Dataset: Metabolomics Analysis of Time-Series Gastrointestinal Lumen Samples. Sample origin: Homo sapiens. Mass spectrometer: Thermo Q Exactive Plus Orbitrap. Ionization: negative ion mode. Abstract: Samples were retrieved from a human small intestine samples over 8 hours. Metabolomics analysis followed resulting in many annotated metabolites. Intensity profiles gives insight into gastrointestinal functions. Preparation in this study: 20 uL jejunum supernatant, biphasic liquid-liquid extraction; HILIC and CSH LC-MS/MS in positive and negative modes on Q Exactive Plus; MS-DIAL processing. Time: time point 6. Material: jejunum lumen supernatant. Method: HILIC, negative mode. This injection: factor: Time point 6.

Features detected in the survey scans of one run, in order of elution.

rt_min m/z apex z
4.49 71.012 2.8e5 -
4.49 243.050 2.2e5 1
4.49 381.984 9.4e4 1
4.50 178.814 4.7e5 -
4.50 176.816 3.3e5 -
4.50 180.811 2.2e5 -
4.50 213.783 2.1e5 -
4.50 127.038 1.9e5 1
4.50 215.780 1.7e5 -
4.50 211.785 1.2e5 -
4.51 448.305 4.3e5 1
4.51 241.757 9.5e4 -
4.52 99.007 5.3e5 -
4.52 142.997 4.7e5 -
4.52 274.978 3.6e5 1
4.52 257.733 2.7e5 -
4.52 259.730 2.4e5 -
4.52 255.735 1.1e5 -
4.52 261.728 8.7e4 -
4.52 228.971 7.8e4 -
4.52 230.969 7.3e4 -
4.53 366.966 5.1e5 1
4.53 111.007 4.5e5 -
4.53 285.707 1.3e5 -
4.53 287.704 1.1e5 -
4.53 528.231 8.4e4 -
4.53 345.717 8.3e4 -
4.54 384.976 4.1e5 1
4.54 85.028 2.5e5 -
4.54 331.654 1.9e5 -
4.54 329.656 1.7e5 -
4.54 267.849 1.0e5 -
4.54 333.652 8.1e4 -
4.54 299.684 2.5e5 -
4.54 377.601 1.9e5 -
4.54 265.851 9.6e4 -
4.55 307.676 1.1e5 -
4.55 179.866 7.8e4 -
4.55 389.667 7.6e4 -
4.55 245.762 7.1e4 -
4.56 162.839 3.6e5 -
4.56 180.826 3.6e5 -
4.56 207.897 2.2e5 -
4.56 373.605 2.1e5 -
4.56 177.868 1.7e5 -
4.56 243.764 1.5e5 -
4.56 332.881 9.6e4 -
4.56 330.883 9.0e4 -
4.56 391.665 8.4e4 -
4.57 305.678 5.4e5 -
4.57 158.843 4.0e5 -
4.57 205.899 3.8e5 -
4.57 375.603 3.1e5 -
4.57 294.687 3.0e5 -
4.57 296.685 2.9e5 -
4.57 203.902 2.2e5 -
4.57 298.684 1.8e5 -
4.57 124.923 1.3e5 -
4.57 391.002 1.0e5 -
4.57 457.865 9.6e4 -
4.57 175.870 9.3e4 -
4.57 218.895 9.1e4 -
4.57 327.094 7.2e4 -
4.57 126.921 1.4e5 -
4.57 273.022 1.2e5 -
4.57 292.689 9.5e4 -
4.57 181.841 9.5e4 -
4.57 179.843 9.0e4 -
4.57 272.856 9.0e4 -
4.58 485.706 1.6e5 -
4.58 252.934 1.4e5 -
4.58 254.932 1.2e5 -
4.58 371.608 8.3e4 -
4.59 220.766 6.2e5 -
4.59 184.821 3.6e5 -
4.59 67.736 3.2e5 -
4.59 177.039 3.2e5 -
4.59 68.235 3.1e5 -
4.59 272.925 2.3e5 -
4.59 159.028 2.3e5 -
4.59 67.737 1.8e5 -
4.59 272.960 1.8e5 -
4.59 487.704 1.8e5 -
4.59 223.081 1.6e5 -
4.59 272.864 1.5e5 -
4.59 405.780 1.4e5 -
4.59 393.000 1.1e5 -
4.59 256.966 1.0e5 -
4.59 189.075 9.8e4 -
4.59 258.963 9.4e4 -
4.59 300.682 8.2e4 -
4.59 272.965 7.1e4 -
4.60 223.045 3.8e5 -
4.60 226.760 2.7e5 -
4.60 68.236 1.8e5 -
4.60 273.026 1.7e5 -
4.61 272.929 1.8e5 -
4.61 272.860 1.5e5 -
4.61 441.757 1.3e5 -
4.61 272.920 7.5e4 -
4.61 250.738 1.2e5 -
4.61 238.027 1.2e5 -
4.61 314.952 1.1e5 1
4.61 443.754 9.8e4 -
4.61 361.831 8.2e4 -
4.62 127.002 1.3e5 -
4.62 261.728 1.0e5 -
4.62 135.028 8.1e4 -
4.62 138.874 7.7e4 -
4.63 257.733 2.4e5 -
4.63 259.730 2.3e5 -
4.63 482.293 1.7e5 1
4.63 131.022 7.5e4 -
4.64 101.023 4.9e5 -
4.64 115.002 2.6e5 -
4.64 73.028 2.5e5 -
4.64 287.003 1.4e5 -
4.64 477.102 1.3e5 -
4.64 84.007 1.1e5 -
4.64 255.735 1.1e5 -
4.64 68.997 1.0e5 -
4.64 67.017 9.0e4 -
4.64 231.013 7.6e4 -
4.64 88.986 7.1e4 -
4.64 147.028 3.4e5 -
4.64 240.995 1.8e5 -
4.64 96.958 1.5e5 -
4.64 275.040 1.3e5 -
4.64 213.783 1.2e5 -
4.64 215.780 7.4e4 -
4.65 176.816 4.0e5 -
4.65 130.021 3.6e5 -
4.65 180.811 3.1e5 -
4.65 166.995 2.5e5 -
4.65 124.986 2.3e5 -
4.65 192.022 2.1e5 -
4.65 230.996 9.6e4 -
4.66 383.045 6.3e5 1
4.66 133.013 4.9e5 -
4.66 65.013 2.8e5 -
4.66 373.020 9.6e4 -
4.66 142.965 7.8e4 -
4.66 98.989 7.4e4 -
4.67 100.002 3.2e5 -
4.67 175.012 2.3e5 -
4.67 390.035 1.2e5 -
4.68 72.991 2.7e5 -
4.68 113.990 1.5e5 -
4.68 154.997 1.0e5 -
4.68 117.018 8.8e4 -
4.68 116.927 5.1e5 -
4.68 101.023 4.2e5 -
4.68 87.007 3.4e5 -
4.68 236.004 3.3e5 1
4.68 305.011 3.0e5 -
4.68 163.060 1.7e5 -
4.68 134.893 1.7e5 -
4.68 242.052 1.3e5 -
4.68 172.967 1.1e5 -
4.68 309.043 7.3e4 -
4.69 133.013 5.3e5 -
4.69 208.984 5.2e5 -
4.69 391.031 4.6e5 1
4.69 366.038 3.2e5 1
4.69 292.030 2.7e5 -
4.69 217.015 2.3e5 -
4.69 290.944 1.8e5 -
4.69 331.946 1.8e5 -
4.69 173.048 1.3e5 -
4.69 173.018 1.0e5 -
4.69 169.832 1.0e5 -
4.69 282.054 9.2e4 -
4.69 99.025 7.1e4 -
4.70 258.024 1.3e5 -
4.70 243.991 9.1e4 -
4.71 173.051 1.1e5 -
4.71 345.962 7.3e4 -
4.72 199.004 1.0e5 -
4.74 100.002 3.5e5 1
4.75 263.040 3.7e5 -
4.75 164.927 1.3e5 -
4.75 166.925 7.7e4 -
4.78 171.065 8.2e4 -
4.78 115.919 2.5e5 -
4.78 448.276 1.1e5 -
4.78 448.134 9.9e4 -
4.79 622.322 2.5e5 1
4.79 642.338 1.2e5 -
4.79 448.140 8.1e4 -
4.81 448.125 9.0e4 -
4.81 319.066 1.1e5 -
4.81 477.102 8.1e4 1
4.82 103.002 3.6e5 -
4.82 116.024 1.3e5 -
4.83 134.046 1.4e5 -
4.85 133.013 5.5e5 -
4.86 187.940 2.4e5 -
4.86 484.282 1.6e5 1
4.87 130.049 2.9e5 -
4.87 112.327 1.5e5 -
4.87 103.002 5.5e5 -
4.87 112.076 5.0e5 -
4.87 112.079 2.4e5 -
4.87 511.300 1.5e5 1
4.87 88.039 7.6e4 -
4.87 112.329 7.2e4 -
4.88 897.619 2.9e5 1
4.88 516.292 1.4e5 -
4.88 548.230 1.1e5 -
4.88 232.930 9.1e4 -
4.89 83.012 3.0e5 -
4.90 133.013 5.7e5 -
4.90 85.028 5.1e5 -
4.90 130.049 3.6e5 1
4.90 448.140 1.2e5 -
4.90 140.984 9.7e4 -
4.91 71.012 5.4e5 -
4.91 83.012 3.1e5 -
4.92 219.029 8.0e4 -
4.93 167.835 9.5e4 -
4.94 446.290 1.4e5 -
4.94 115.019 1.6e5 -
4.95 133.013 4.8e5 -
4.96 448.353 8.4e4 -
4.96 641.336 5.2e5 1
4.96 448.140 1.2e5 -
4.96 448.257 8.7e4 -
4.96 648.318 7.2e4 -
4.98 101.023 4.1e5 -
4.98 124.986 2.4e5 -
4.98 167.055 1.3e5 -
5.00 100.010 4.8e5 -
5.00 86.031 1.2e5 -
5.00 61.987 5.9e5 -
5.00 317.087 4.6e5 1
5.00 390.035 3.8e5 -
5.00 115.919 2.8e5 -
5.00 373.020 2.7e5 1
5.00 127.002 1.6e5 -
5.00 321.062 1.2e5 -
5.00 583.058 1.1e5 -
5.00 325.183 9.7e4 -
5.00 135.028 9.5e4 -
5.00 345.962 7.1e4 -
5.01 147.028 5.0e5 -
5.01 115.002 3.8e5 -
5.01 124.986 3.8e5 -
5.01 67.017 1.4e5 -
5.01 226.985 1.4e5 -
5.01 84.007 1.1e5 -
5.01 301.092 9.9e4 -
5.01 323.621 9.1e4 -
5.02 87.007 4.4e5 -
5.02 73.028 4.3e5 -
5.02 136.861 3.4e5 -
5.02 217.015 2.8e5 -
5.02 287.003 2.5e5 1
5.02 86.756 1.4e5 -
5.02 355.010 1.0e5 -
5.02 447.957 8.3e4 -
5.02 138.858 8.2e4 -
5.02 86.757 7.7e4 -
5.02 275.040 2.7e5 -
5.02 174.015 8.0e4 -
5.02 140.984 7.4e4 -
5.03 331.947 2.0e5 -
5.03 127.002 1.6e5 -
5.04 100.002 3.8e5 -
5.04 305.011 3.6e5 -
5.04 72.991 2.9e5 -
5.04 192.022 2.7e5 -
5.04 240.995 2.1e5 -
5.04 257.066 2.0e5 -
5.04 199.004 1.9e5 -
5.04 290.944 1.9e5 -
5.04 289.036 1.9e5 -
5.04 409.042 1.7e5 -
5.04 230.996 1.3e5 -
5.04 68.997 1.3e5 -
5.04 167.033 1.3e5 -
5.04 88.986 1.2e5 -
5.04 372.024 9.0e4 -
5.04 270.907 8.5e4 -
5.04 165.018 1.6e5 -
5.04 216.018 8.8e4 -
5.04 309.043 8.3e4 -
5.04 272.904 7.8e4 -
5.05 172.964 1.7e5 -
5.05 142.992 8.7e4 -
5.06 112.984 4.5e5 -
5.06 173.051 1.5e5 -
5.06 99.026 8.1e4 -
5.06 117.927 7.4e4 -
5.07 104.005 1.0e5 -
5.07 140.984 8.6e4 -
5.07 143.030 8.2e4 -
5.07 130.021 4.4e5 -
5.07 166.995 2.5e5 -
5.07 154.997 1.5e5 -
5.07 227.057 1.3e5 -
5.08 127.002 1.3e5 -
5.08 400.943 1.0e5 -
5.08 402.944 7.6e4 -
5.09 289.067 4.8e5 1
5.09 279.038 1.3e5 -
5.09 121.028 1.2e5 -
5.10 237.039 8.9e4 -
5.11 208.060 2.2e5 -
5.11 245.077 9.6e4 -
5.12 101.023 4.4e5 -
5.12 331.102 2.7e5 1
5.12 379.067 2.1e5 -
5.12 323.621 1.3e5 2
5.12 377.107 1.2e5 -
5.12 291.082 8.3e4 -
5.12 89.004 7.2e4 -
5.12 117.018 5.0e5 -
5.12 510.251 1.8e5 1
5.12 113.990 1.2e5 -
5.12 140.984 8.8e4 -
5.13 254.622 1.7e5 2
5.14 127.002 9.1e4 -
5.14 104.005 8.7e4 -
5.15 506.347 3.1e5 1
5.15 134.893 8.0e4 -
5.16 379.014 5.8e5 1
5.16 381.030 4.2e5 1
5.16 113.990 1.0e5 -
5.16 185.005 8.5e4 -
5.16 329.931 7.9e4 -
5.17 288.928 1.8e5 -
5.17 135.028 7.2e4 -
5.18 163.023 7.6e4 -
5.19 61.987 3.7e5 -
5.20 133.013 4.7e5 -
5.21 227.057 9.2e4 -
5.21 245.006 8.7e4 -
5.22 113.990 7.7e4 -
5.23 100.932 5.6e5 -
5.23 61.987 4.0e5 -
5.23 319.066 7.9e4 -
5.24 140.984 8.3e4 -
5.24 173.049 7.3e4 -
5.25 83.012 4.7e5 -
5.26 101.023 2.5e5 -
5.26 226.930 8.1e4 -
5.27 116.927 3.1e5 -
5.29 224.061 1.3e5 -
5.29 140.984 8.2e4 -
5.29 133.013 4.2e5 -
5.31 100.932 5.4e5 -
5.31 133.013 4.3e5 -
5.31 136.861 2.7e5 -
5.31 255.630 2.7e5 2
5.31 510.251 1.6e5 1
5.31 534.249 1.2e5 1
5.31 115.019 8.6e4 -
5.31 124.986 8.5e4 -
5.33 140.984 8.3e4 -
5.33 65.013 2.1e5 -
5.33 100.002 1.6e5 -
5.34 133.013 3.8e5 -
5.34 241.118 3.5e5 1
5.34 263.076 1.5e5 1
5.35 203.159 3.8e5 1
5.35 101.023 1.9e5 -
5.35 293.033 9.3e4 1
5.35 124.986 8.2e4 -
5.37 263.040 3.8e5 1
5.37 191.055 8.3e4 -
5.38 100.002 1.8e5 -
5.38 462.285 1.7e5 1
5.39 512.303 2.7e5 1
5.40 133.013 3.5e5 -
5.40 124.986 7.4e4 -
5.41 504.332 9.0e4 1
5.41 279.035 2.5e5 1
5.42 71.012 6.2e5 -
5.42 276.035 4.8e5 -
5.42 100.932 4.6e5 -
5.42 87.007 4.3e5 1
5.42 101.023 1.9e5 -
5.43 85.028 5.6e5 -
5.43 61.987 3.5e5 -
5.43 116.927 3.4e5 -
5.43 395.099 9.0e4 -
5.43 231.063 4.3e5 1
5.43 84.007 9.6e4 -
5.43 285.118 7.2e4 -
5.43 245.006 7.2e4 -
5.44 189.003 1.4e5 -
5.44 161.008 1.3e5 -
5.45 258.024 2.5e5 1
5.45 297.118 2.0e5 1
5.45 221.083 1.1e5 -
5.45 227.058 7.4e4 -
5.46 133.013 4.2e5 -
5.46 193.034 1.5e5 -
5.46 140.984 9.4e4 -
5.46 101.023 1.8e5 -
